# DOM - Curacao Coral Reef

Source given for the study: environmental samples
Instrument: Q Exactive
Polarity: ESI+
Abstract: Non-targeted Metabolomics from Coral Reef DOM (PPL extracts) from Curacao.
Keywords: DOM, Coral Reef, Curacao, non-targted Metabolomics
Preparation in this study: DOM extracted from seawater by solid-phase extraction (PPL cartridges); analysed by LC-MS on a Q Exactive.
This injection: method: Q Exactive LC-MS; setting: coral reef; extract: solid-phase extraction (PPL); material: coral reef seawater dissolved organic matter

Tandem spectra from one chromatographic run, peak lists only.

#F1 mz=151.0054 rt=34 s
very strong [>70%]: 128.0190. strong [30-70%]: 100.0242. medium [10-30%]: 105.0032, 110.0085, 82.0138, 86.9927, 118.0347. weak [<10%]: 146.0295.

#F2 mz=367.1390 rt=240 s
very strong [>70%]: 367.1426, 349.1314, 303.1238. strong [30-70%]: 349.1742, 331.1191, 215.1068, 285.1128, 257.1175, 164.0708, 321.1353, 229.1220, 243.1017, 275.1279, 182.0813, 157.1013, 187.1119, 285.1491, 171.1171, 173.0959, 199.1120, 201.0909, 239.1069.

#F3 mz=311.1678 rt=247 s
very strong [>70%]: 311.1685. medium [10-30%]: 135.0805, 163.0755, 93.0700. weak [<10%]: 107.0856, 119.0856, 219.1018, 293.1053, 121.0649, 247.0957, 293.1455, 163.1116, 105.0700, 275.1300, 145.1012, 294.1318, 181.0858, 265.1091, 117.0699, 247.1325, 123.0805, 161.0963.

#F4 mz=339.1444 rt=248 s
very strong [>70%]: 339.1479, 321.1390, 275.1283. strong [30-70%]: 303.1238, 257.1171, 229.1223, 293.1402, 215.1069, 322.1307, 157.1013, 187.1112, 201.0910, 173.0960, 161.0960, 233.1167, 293.1030. medium [10-30%]: 247.1316, 321.0976, 189.0910, 247.0957, 177.0906, 229.0867.

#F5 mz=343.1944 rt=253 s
very strong [>70%]: 343.1971. medium [10-30%]: 261.1127, 279.1223, 105.0699, 326.1284, 99.0441, 325.1252, 219.1021, 308.1187, 147.1171, 233.1170, 307.1181, 173.0965, 109.0650, 289.1075, 215.1064, 87.0264, 177.0912, 133.1015, 119.0858, 163.0750, 205.1222.

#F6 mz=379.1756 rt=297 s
very strong [>70%]: 379.1795. strong [30-70%]: 361.1672, 315.1231, 315.1598, 361.1284, 343.1552, 297.1486, 333.1341, 269.1175, 287.1283, 241.1221, 255.1382, 333.1710, 343.1180, 213.1268, 269.1521. medium [10-30%]: 297.1126, 301.1443, 227.1067, 211.1122, 225.1276, 199.1118.

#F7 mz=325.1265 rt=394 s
very strong [>70%]: 325.1259. strong [30-70%]: 307.1543, 261.1489, 289.1435. medium [10-30%]: 233.1538, 243.1378, 247.1322, 109.0448, 119.0856, 123.0803, 95.0857, 289.1800, 107.0856, 215.1432, 109.0648, 145.1013, 219.1377, 187.1120, 133.1014, 103.0756, 135.0805, 191.1068.

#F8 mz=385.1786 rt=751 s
very strong [>70%]: 385.1783. medium [10-30%]: 324.3264. weak [<10%]: 85.8942.

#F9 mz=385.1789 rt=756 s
very strong [>70%]: 385.1786. medium [10-30%]: 324.3256. weak [<10%]: 367.3181.

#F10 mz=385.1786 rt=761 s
very strong [>70%]: 385.1788. medium [10-30%]: 324.3253. weak [<10%]: 91.8678, 97.1262, 75.8992.

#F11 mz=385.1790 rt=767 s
very strong [>70%]: 385.1783. medium [10-30%]: 324.3253. weak [<10%]: 108.9656, 272.2714, 132.0532.

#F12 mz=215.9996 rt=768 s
very strong [>70%]: 87.9771. strong [30-70%]: 173.9887.

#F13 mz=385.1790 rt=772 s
very strong [>70%]: 385.1783. medium [10-30%]: 324.3258. weak [<10%]: 323.0547, 344.9353.

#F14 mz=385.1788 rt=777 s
very strong [>70%]: 385.1783. medium [10-30%]: 324.3264. weak [<10%]: 298.9903, 193.8883.

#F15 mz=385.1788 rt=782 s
very strong [>70%]: 385.1792. strong [30-70%]: 324.3266. weak [<10%]: 153.0543, 247.1044, 345.8064, 206.9873, 265.8291, 172.1511, 249.2314.

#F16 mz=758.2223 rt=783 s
very strong [>70%]: 299.0619. strong [30-70%]: 359.0286, 167.0555, 91.0574. medium [10-30%]: 239.0951, 225.0431, 355.0700, 149.0449, 344.9765, 415.0371, 429.0892, 281.0515, 285.0102. weak [<10%]: 221.0844, 503.1094, 283.0303.

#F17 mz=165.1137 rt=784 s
very strong [>70%]: 148.0868, 165.1118. strong [30-70%]: 83.0605, 107.0604, 124.0869. weak [<10%]: 123.0916, 125.0711.

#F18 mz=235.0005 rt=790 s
very strong [>70%]: 99.9870. strong [30-70%]: 117.9977, 193.9298. medium [10-30%]: 188.9683, 206.9786, 211.9411, 170.9581, 152.9473, 113.9639, 170.9830, 188.9251, 76.9713, 136.0081. weak [<10%]: 211.9850, 229.9948, 170.9142, 179.1075, 176.0819, 131.9747, 142.9882, 128.0127, 119.0861.
